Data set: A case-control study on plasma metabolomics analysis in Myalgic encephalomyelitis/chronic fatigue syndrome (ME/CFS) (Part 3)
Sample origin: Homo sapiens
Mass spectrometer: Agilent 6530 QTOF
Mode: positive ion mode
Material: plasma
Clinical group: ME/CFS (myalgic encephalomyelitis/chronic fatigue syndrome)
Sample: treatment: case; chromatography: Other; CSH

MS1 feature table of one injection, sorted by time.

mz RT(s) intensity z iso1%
664.459 76 2.8e3 - -
276.197 77 3.0e3 - -
130.099 77 2.8e3 - -
140.079 77 2.3e3 - -
620.435 77 3.8e3 - -
269.207 78 7.3e3 - -
253.235 78 3.8e3 - -
576.411 78 3.7e3 1 38
562.954 78 2.4e3 - -
250.987 78 7.1e3 - -
242.123 78 5.6e3 - -
255.234 78 4.3e3 - -
532.383 78 3.4e3 - -
383.318 78 3.1e3 - -
390.283 78 2.3e3 - -
570.354 79 9.2e3 1 34
258.100 79 5.0e3 - -
226.208 79 5.0e3 - -
548.334 79 3.7e3 - -
400.306 79 2.3e3 - -
222.112 79 3.2e3 - -
380.280 79 3.0e3 - -
146.155 79 2.4e3 - -
165.112 80 5.4e3 - -
301.147 80 5.4e3 - -
205.189 80 3.1e3 - -
276.202 80 2.9e3 - -
331.279 80 4.1e3 - -
546.355 80 4.0e3 - -
508.339 81 3.3e3 - -
237.174 81 3.1e3 - -
523.885 81 2.3e3 - -
242.119 81 4.6e3 - -
207.127 81 2.4e3 - -
471.378 82 8.2e3 - -
585.229 82 5.5e3 - -
621.205 82 2.4e3 - -
587.225 82 2.4e3 - -
301.144 82 5.9e3 - -
518.326 82 2.5e3 - -
219.202 83 2.4e3 - -
338.092 83 3.6e3 - -
331.285 83 3.3e3 - -
367.265 83 2.4e3 - -
350.298 84 7.9e3 - -
125.092 84 7.9e3 - -
138.126 84 4.2e3 - -
130.104 84 3.9e3 - -
272.258 84 3.5e3 - -
327.155 84 4.4e3 - -
298.273 84 2.5e3 - -
399.356 85 3.4e3 - -
120.094 85 2.5e3 - -
139.119 86 3.7e3 - -
300.290 87 6.5e3 - -
351.297 87 2.7e3 - -
270.023 87 2.7e3 - -
471.380 88 8.1e3 - -
255.231 88 4.8e3 - -
332.327 88 3.8e3 - -
228.202 88 2.6e3 - -
558.482 88 2.5e3 - -
367.270 88 2.4e3 - -
214.190 88 2.3e3 - -
242.122 88 5.2e3 - -
586.232 88 3.6e3 - -
136.067 88 3.0e3 - -
200.074 89 6.7e3 - -
680.167 89 2.6e3 - -
810.601 89 5.6e3 1 48
681.160 89 5.1e3 - -
205.188 89 4.0e3 - -
152.055 89 3.0e3 - -
555.390 90 8.8e3 - -
1116.535 90 7.3e3 - -
602.297 90 7.0e3 - -
1118.531 90 5.6e3 - -
478.331 90 4.6e3 - -
258.098 90 4.6e3 - -
1080.557 90 4.3e3 1 61
576.281 90 4.2e3 - -
239.149 90 3.8e3 - -
959.436 90 3.8e3 2 77
1013.650 90 3.3e3 - -
651.446 90 3.0e3 - -
196.131 90 2.5e3 - -
683.156 90 2.2e3 - -
679.165 90 4.8e3 - -
120.091 90 2.6e3 - -
711.267 90 2.5e3 - -
962.180 91 4.6e3 1 43
540.368 91 4.4e3 - -
998.154 91 2.8e3 - -
330.334 91 2.3e3 - -
587.225 91 5.0e3 - -
454.293 91 4.7e3 - -
253.237 91 4.2e3 - -
246.241 91 3.7e3 - -
237.176 91 2.3e3 - -
338.090 92 2.6e3 - -
